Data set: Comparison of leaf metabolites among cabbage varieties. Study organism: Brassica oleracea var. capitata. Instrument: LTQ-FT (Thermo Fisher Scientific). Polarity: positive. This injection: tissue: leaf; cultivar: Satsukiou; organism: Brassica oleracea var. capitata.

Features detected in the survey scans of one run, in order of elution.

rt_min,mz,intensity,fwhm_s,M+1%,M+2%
45.97,828.577,1.1e4,14,-,-
45.97,610.306,8.5e3,57,-,-
46.00,382.029,3.2e4,47,-,-
46.00,610.296,1.3e4,18,-,-
46.03,1318.759,1.2e4,43,-,-
46.03,1102.634,1.1e4,32,-,-
46.03,728.486,8.5e3,20,-,-
46.06,188.018,2.5e4,73,-,-
46.06,709.496,1.5e4,26,-,-
46.13,308.000,3.2e4,36,-,-
46.13,1125.725,9.8e3,43,-,-
46.13,685.465,8.8e3,18,-,-
46.13,702.475,8.5e3,20,-,-
46.16,380.038,2.3e4,14,-,-
46.16,658.416,2.1e4,10,-,-
46.16,377.046,1.3e4,45,-,-
46.16,710.471,1.2e4,30,-,-
46.20,1132.740,4.5e4,581,81,-
46.20,327.271,2.4e4,16,-,-
46.20,1019.749,1.1e4,24,-,-
46.23,740.523,2.5e4,96,-,-
46.23,266.232,2.5e4,45,-,-
46.23,1101.633,1.5e4,57,46,-
46.23,189.018,1.5e4,28,-,-
46.26,756.555,3.0e4,136,50,-
46.26,463.131,2.1e4,39,-,-
46.26,345.282,1.6e4,27,-,-
46.26,1320.778,1.1e4,35,-,-
46.30,555.175,2.2e4,117,-,-
46.30,738.507,1.8e4,151,-,-
46.30,709.454,9.5e3,18,-,-
46.33,1315.741,1.1e4,26,-,-
46.33,379.029,9.8e3,37,-,-
46.36,1293.756,1.4e4,24,64,-
46.36,559.364,9.0e3,26,-,-
46.39,817.513,1.1e4,20,-,-
46.43,376.022,2.1e4,22,-,-
46.43,1118.764,1.5e4,85,-,-
46.43,824.544,1.1e4,26,-,-
46.46,188.020,2.5e4,10,-,-
46.46,900.532,1.6e4,20,-,-
46.46,883.505,1.2e4,18,-,-
46.46,640.287,9.1e3,18,-,-
46.46,726.488,9.1e3,24,-,-
46.49,327.271,2.1e4,20,-,-
46.49,497.111,9.5e3,20,-,-
46.49,1139.574,9.1e3,33,87,-
46.49,612.207,8.6e3,22,-,-
46.52,189.019,1.6e4,16,-,-
46.52,1119.653,1.5e4,143,-,-
46.52,377.048,1.1e4,20,-,-
46.52,647.392,1.0e4,27,-,-
46.52,685.467,9.9e3,12,-,-
46.56,1495.826,1.8e4,247,-,-
46.59,641.271,1.4e4,65,-,-
46.59,223.464,1.1e4,35,-,-
46.62,537.149,1.9e4,49,-,-
46.62,189.015,1.4e4,14,-,-
46.62,711.513,1.0e4,27,-,-
46.62,325.321,9.5e3,31,-,-
46.65,188.019,2.5e4,61,-,-
46.65,380.039,2.5e4,27,-,-
46.65,309.997,2.3e4,16,-,-
46.65,253.086,1.5e4,25,-,-
46.69,1121.642,8.9e3,16,-,-
46.72,380.028,2.0e4,10,-,-
46.75,835.535,1.3e4,21,-,-
46.75,235.185,1.2e4,71,-,-
46.79,308.000,3.3e4,35,-,-
46.79,397.382,1.3e4,8,-,-
46.79,685.496,1.2e4,63,-,-
46.79,1315.742,1.1e4,29,-,-
46.79,519.139,1.1e4,45,-,-
46.79,1147.758,8.5e3,18,-,-
46.79,304.646,8.5e3,33,-,-
46.82,338.342,1.0e4,31,-,-
46.82,1140.577,9.6e3,27,-,-
46.82,688.491,9.2e3,16,-,-
46.82,709.511,9.0e3,75,-,-
46.85,1220.784,1.1e4,6,-,-
46.88,188.020,2.9e4,18,-,-
46.88,189.019,1.5e4,16,-,-
46.88,378.018,1.5e4,19,-,-
46.88,726.442,1.2e4,8,-,-
46.88,1102.618,1.1e4,51,-,-
46.92,266.232,2.4e4,14,-,-
46.92,729.526,2.1e4,185,-,-
46.92,1118.649,1.8e4,60,-,-
46.92,376.021,1.6e4,23,-,-
46.92,778.539,1.2e4,19,-,-
46.95,1124.722,2.3e4,45,47,-
46.95,189.018,1.8e4,42,-,-
46.95,818.915,1.4e4,114,-,-
46.95,117.590,1.1e4,111,-,-
46.95,707.481,9.5e3,37,-,-
46.95,1125.619,9.0e3,10,-,-
46.98,802.560,1.3e4,51,-,-
46.98,702.476,1.0e4,27,-,-
46.98,672.469,8.7e3,19,-,-
47.01,599.503,1.7e4,189,-,-
47.01,1146.755,1.1e4,48,-,-
47.01,687.486,1.0e4,34,-,-
47.05,554.176,5.6e4,340,-,-
47.05,728.523,4.3e4,554,-,-
47.05,188.019,2.9e4,40,-,-
47.05,713.503,1.8e4,51,-,-
47.05,810.437,1.5e4,77,-,-
47.05,817.514,1.3e4,27,-,-
47.05,1124.538,9.6e3,63,-,-
47.08,266.232,2.6e4,27,-,-
47.08,327.271,2.5e4,35,-,-
47.08,1294.762,1.2e4,23,-,-
47.08,311.995,9.2e3,31,-,-
47.11,711.482,1.4e4,34,-,-
47.11,562.320,1.1e4,17,-,-
47.14,308.000,2.9e4,11,-,-
47.14,742.538,1.3e4,16,-,-
47.14,541.615,1.1e4,19,-,-
47.14,640.286,1.0e4,25,-,-
47.17,655.397,1.1e4,31,-,-
47.17,559.364,9.8e3,29,-,-
47.21,189.020,1.2e4,27,-,-
47.24,709.467,1.4e4,37,-,-
47.24,117.589,1.2e4,72,-,-
47.24,1320.774,1.1e4,21,-,-
47.24,391.284,8.5e3,21,-,-
47.27,378.019,1.6e4,17,-,-
47.27,609.238,1.1e4,65,-,-
47.30,253.086,9.6e3,11,-,-
47.33,1140.576,1.1e4,9,-,-
47.36,630.191,1.1e4,96,-,-
47.39,382.029,3.4e4,15,-,-
47.39,697.481,1.5e4,75,-,-
47.39,810.939,1.3e4,78,-,-
47.39,117.589,1.3e4,24,-,-
47.39,610.307,8.4e3,41,-,-
47.42,308.000,3.5e4,13,-,-
47.42,377.032,1.8e4,101,-,-
47.42,1125.760,8.8e3,22,-,-
47.49,327.271,2.8e4,19,-,-
47.49,309.997,2.3e4,9,-,-
47.49,379.029,1.3e4,36,-,-
47.49,710.471,1.3e4,28,-,-
47.49,1139.574,1.1e4,61,-,-
47.49,1122.646,8.5e3,28,-,-
47.52,555.175,2.2e4,89,-,-
47.52,189.018,1.7e4,39,-,-
47.52,223.461,1.3e4,56,-,-
47.52,249.206,1.0e4,32,-,-
47.55,188.018,2.7e4,67,-,-
47.55,556.173,2.2e4,78,-,-
47.55,376.021,1.9e4,19,-,-
47.58,381.035,4.7e4,42,-,-
47.58,540.939,1.2e4,17,-,-
47.61,345.282,1.4e4,28,-,-
47.64,731.462,1.4e4,60,-,-
47.67,380.038,2.6e4,13,-,-
47.67,311.995,9.5e3,41,-,-
47.67,726.474,8.6e3,64,-,-
47.70,1019.750,1.5e4,9,-,-
47.70,1119.768,8.6e3,17,-,-
47.73,327.271,2.0e4,7,-,-
47.73,1121.731,1.4e4,19,-,-
47.73,665.494,9.6e3,13,-,-
47.73,1140.579,9.3e3,54,-,-
47.77,310.310,1.9e4,32,-,-
47.80,308.000,3.5e4,41,-,-
47.80,376.021,2.1e4,21,-,-
47.80,189.018,1.7e4,30,-,-
47.83,382.029,3.2e4,51,-,-
47.83,327.271,2.5e4,11,-,-
47.83,1118.651,2.0e4,113,-,-
47.83,699.460,1.6e4,179,-,-
47.83,540.960,1.1e4,12,-,-
47.86,1023.783,9.2e3,15,-,-
47.89,537.149,1.8e4,25,-,-
47.89,698.448,1.8e4,23,-,-
47.89,345.282,1.3e4,26,-,-
47.89,703.214,9.6e3,8,-,-
47.93,188.019,2.6e4,41,-,-
47.93,1124.537,1.2e4,49,-,-
47.93,610.296,1.1e4,36,-,-
47.93,540.594,1.1e4,32,-,-
47.93,647.542,1.1e4,11,-,-
47.93,497.111,1.0e4,23,-,-
47.96,1124.722,2.8e4,13,-,-
47.96,562.344,1.6e4,134,-,-
47.96,712.489,1.6e4,28,-,-
47.96,1320.774,1.1e4,17,-,-
47.96,1220.782,9.6e3,9,-,-
47.99,381.035,4.6e4,24,-,-
47.99,309.998,2.7e4,56,-,-
47.99,561.861,1.0e4,52,-,-
47.99,1102.636,9.3e3,80,-,-
48.02,714.507,3.2e4,99,-,-
48.02,710.448,2.9e4,11,45,-
48.02,425.266,1.6e4,45,-,-
48.02,223.463,1.1e4,19,-,-
48.02,707.481,1.1e4,33,-,-
48.02,1022.770,9.5e3,7,-,-
48.05,693.421,3.1e4,11,34,-
48.05,608.267,9.9e3,84,-,-
48.08,640.288,8.7e3,13,-,-
48.11,716.553,1.9e4,45,-,-
48.11,728.510,9.6e3,32,-,-
48.11,810.958,9.0e3,25,-,-
48.14,235.186,1.1e4,38,-,-
48.14,713.503,9.7e3,9,-,-
48.17,598.491,1.4e4,30,-,-
48.17,1324.842,1.4e4,44,-,-
48.17,378.018,1.4e4,13,-,-
48.17,834.541,9.5e3,38,-,-
48.21,609.270,1.8e4,28,-,-
48.21,716.598,1.3e4,46,-,-
48.21,1316.743,1.1e4,67,-,-
48.21,826.515,1.1e4,19,-,-
48.24,188.019,3.0e4,26,-,-
48.24,686.446,1.1e4,29,-,-
48.24,189.020,9.4e3,26,-,-
48.24,724.456,9.4e3,11,-,-
48.27,738.549,1.1e4,42,-,-
48.27,1294.759,9.8e3,38,-,-
48.27,358.275,9.5e3,33,-,-
48.27,738.508,8.8e3,21,-,-
48.30,716.534,3.1e4,59,58,-
48.30,1085.691,1.1e4,19,-,-
48.33,327.271,2.7e4,73,-,-
48.33,117.590,1.2e4,71,-,-
48.33,1107.677,8.9e3,11,-,-
48.36,381.035,4.3e4,20,-,-
48.36,266.232,2.3e4,26,-,-
48.36,1146.753,1.0e4,19,-,-
48.39,469.354,3.2e4,91,-,-
48.39,188.019,2.7e4,15,-,-
48.39,1119.766,8.9e3,15,-,-
48.42,640.287,1.1e4,18,-,-
48.42,709.455,8.8e3,26,-,-
48.45,541.281,2.3e4,41,-,-
48.45,358.285,1.1e4,44,-,-
48.45,810.455,1.0e4,125,62,-
48.48,1102.616,1.1e4,29,-,-
48.48,1114.844,1.1e4,6,-,-
48.51,382.029,3.3e4,25,-,-
48.51,308.000,3.0e4,11,-,-
48.51,811.402,1.4e4,18,-,-
48.54,188.019,2.9e4,35,-,-
48.54,189.018,1.8e4,63,-,-
48.54,376.021,1.6e4,24,-,-
48.54,1325.845,9.7e3,46,-,-
48.57,352.259,9.3e3,11,-,-
48.60,810.939,1.1e4,24,-,-
48.60,235.165,1.0e4,142,-,-
48.60,304.636,8.8e3,14,-,-
48.63,698.448,2.3e4,20,62,-
48.63,693.421,2.0e4,14,-,-
48.63,715.510,1.7e4,59,-,-
48.63,710.448,1.3e4,14,-,-
48.63,519.138,1.2e4,88,-,-
48.63,717.556,1.1e4,39,-,-
48.63,377.047,1.0e4,24,-,-
48.63,610.306,8.4e3,44,-,-
48.66,609.270,2.3e4,43,-,-
48.66,818.414,1.5e4,35,-,-
48.69,574.491,1.4e4,38,-,-
48.69,663.410,1.2e4,15,-,-
48.69,1139.695,1.1e4,25,-,-
48.69,726.327,1.1e4,96,-,-
48.75,309.997,2.4e4,33,-,-
48.75,189.019,1.4e4,20,-,-
48.75,712.488,1.3e4,22,-,-
48.75,561.860,1.1e4,55,-,-
48.79,380.037,2.3e4,16,-,-
48.79,235.165,1.5e4,15,-,-
48.79,1139.574,1.3e4,109,90,-
48.79,117.589,1.3e4,34,-,-
48.79,117.590,1.0e4,33,-,-
48.85,376.022,1.6e4,15,-,-
48.85,378.018,1.4e4,22,-,-
48.85,1119.765,1.4e4,11,-,-
48.85,810.437,1.2e4,81,-,-
48.85,752.522,1.2e4,18,-,-
48.85,716.585,9.8e3,9,-,-
48.88,641.270,1.3e4,81,-,-
48.88,716.541,9.4e3,16,-,-
48.88,1127.692,9.4e3,7,-,-
48.91,1140.699,8.4e3,16,-,-
48.94,188.017,2.4e4,120,-,-
48.94,551.853,1.7e4,11,-,-
48.94,345.282,1.6e4,98,-,-
48.94,304.641,1.5e4,56,-,-
48.97,381.037,3.3e4,13,-,-
48.97,541.281,1.8e4,29,-,-
49.00,1124.721,3.2e4,40,-,-
49.00,266.232,1.7e4,7,-,-
49.00,379.045,1.3e4,29,-,-
49.00,235.185,1.1e4,38,-,-
49.03,551.351,1.8e4,68,-,-
49.03,189.018,1.6e4,25,-,-
49.03,223.462,1.3e4,16,-,-
49.03,249.206,1.0e4,27,-,-
49.09,235.165,1.3e4,30,-,-
49.09,711.465,9.7e3,52,-,-
49.12,561.818,1.6e4,34,-,-
49.12,818.916,1.3e4,20,-,-
49.12,811.376,9.9e3,54,-,-
49.12,1220.784,9.5e3,43,-,-
49.15,1065.637,1.7e4,50,-,-
49.15,694.453,9.7e3,20,-,-
49.15,125.347,8.9e3,22,-,-
49.18,629.194,2.2e4,63,-,-
49.18,378.018,1.6e4,11,-,-
49.18,728.366,8.8e3,66,-,-
49.21,1316.743,1.3e4,41,-,-
49.21,731.462,1.2e4,32,-,-
49.21,561.860,1.1e4,27,-,-
49.24,1101.615,1.3e4,43,-,-
49.24,1294.759,1.2e4,61,-,-
49.27,188.019,3.2e4,23,-,-
49.27,1104.706,1.1e4,56,-,-
49.27,641.270,1.1e4,19,-,-
49.27,189.019,9.9e3,13,-,-
49.30,308.000,3.6e4,77,-,-
49.30,541.281,2.2e4,41,-,-
49.30,266.232,1.7e4,28,-,-
49.30,480.156,1.0e4,16,-,-
49.33,595.472,1.3e4,70,-,-
49.33,598.490,1.1e4,14,-,-
49.33,726.470,8.9e3,63,-,-
49.39,117.589,1.3e4,77,-,-
49.41,1124.722,3.5e4,18,-,-
49.41,188.019,3.3e4,32,-,-
49.41,189.018,2.2e4,25,-,-
49.41,235.173,1.4e4,9,-,-
49.41,740.522,1.0e4,16,-,-
49.41,1123.794,9.0e3,39,-,-
49.44,403.232,3.8e4,10,-,-
49.47,376.021,2.1e4,47,-,-
49.47,1357.786,2.0e4,36,-,-
49.47,1021.767,1.6e4,117,-,-
49.47,1138.848,1.1e4,21,-,-
49.47,1114.846,9.9e3,18,-,-
49.47,1126.526,9.4e3,25,-,-
49.47,726.333,8.9e3,30,52,-
49.50,767.541,1.6e4,29,-,-
49.50,810.939,9.7e3,32,-,-
49.50,1120.658,9.2e3,12,-,-
49.53,1124.531,1.4e4,30,-,-
49.56,1083.688,4.4e4,256,-,-
49.56,765.519,2.7e4,20,-,-
49.56,765.496,2.7e4,27,-,-
49.56,1085.693,1.6e4,16,-,-
49.56,764.567,1.3e4,34,52,-
49.56,769.470,1.0e4,25,-,-
49.56,382.038,8.5e3,23,-,-
49.59,864.584,2.6e4,29,-,-
49.59,189.017,1.8e4,41,-,-
49.59,189.015,1.6e4,20,-,-
49.59,1041.780,1.6e4,25,-,-
49.59,786.465,1.0e4,29,-,-
49.62,626.478,3.1e4,29,-,-
49.62,586.465,1.3e4,29,-,-
49.62,729.495,1.1e4,37,-,-
49.65,764.492,4.8e4,36,-,-
49.65,1218.777,3.3e4,86,63,-
49.65,770.490,2.9e4,37,-,-
49.65,765.553,1.9e4,18,-,-
49.65,567.441,1.7e4,16,-,-
49.65,817.558,1.6e4,29,-,-
49.65,747.468,1.5e4,27,56,-
49.65,778.548,1.5e4,25,-,-
49.65,117.589,1.4e4,77,-,-
49.65,382.255,1.0e4,25,-,-
49.68,585.429,3.0e4,22,34,-
49.68,785.461,1.9e4,34,-,-
49.68,865.588,1.7e4,23,-,-
49.68,998.770,1.6e4,29,-,-
49.68,309.999,1.6e4,13,-,-
49.68,188.021,1.4e4,20,-,-
49.68,1125.537,1.2e4,27,-,-
49.68,497.111,1.1e4,45,-,-
49.72,1355.780,4.6e4,36,90,-
49.72,627.482,2.2e4,29,-,-
49.75,1101.632,1.7e4,36,-,-
49.75,378.018,1.5e4,11,-,-
49.78,766.538,5.3e4,36,-,-
49.78,1122.537,1.9e4,25,-,-
49.78,1495.006,1.4e4,23,-,-
49.78,1125.727,1.4e4,18,-,-
49.78,249.206,1.1e4,22,-,-
49.81,824.545,2.0e4,98,69,-
49.81,1119.652,1.6e4,97,-,-
49.81,1134.746,1.3e4,86,-,-
49.81,125.347,8.7e3,16,-,-
49.84,1183.667,2.5e4,32,106,-
49.84,336.326,1.4e4,13,-,-
49.84,769.450,1.1e4,31,-,-
49.86,1124.722,3.2e4,16,-,-
49.86,189.018,1.8e4,30,-,-
49.86,1020.754,1.4e4,27,-,-
49.86,764.465,9.2e3,12,-,-
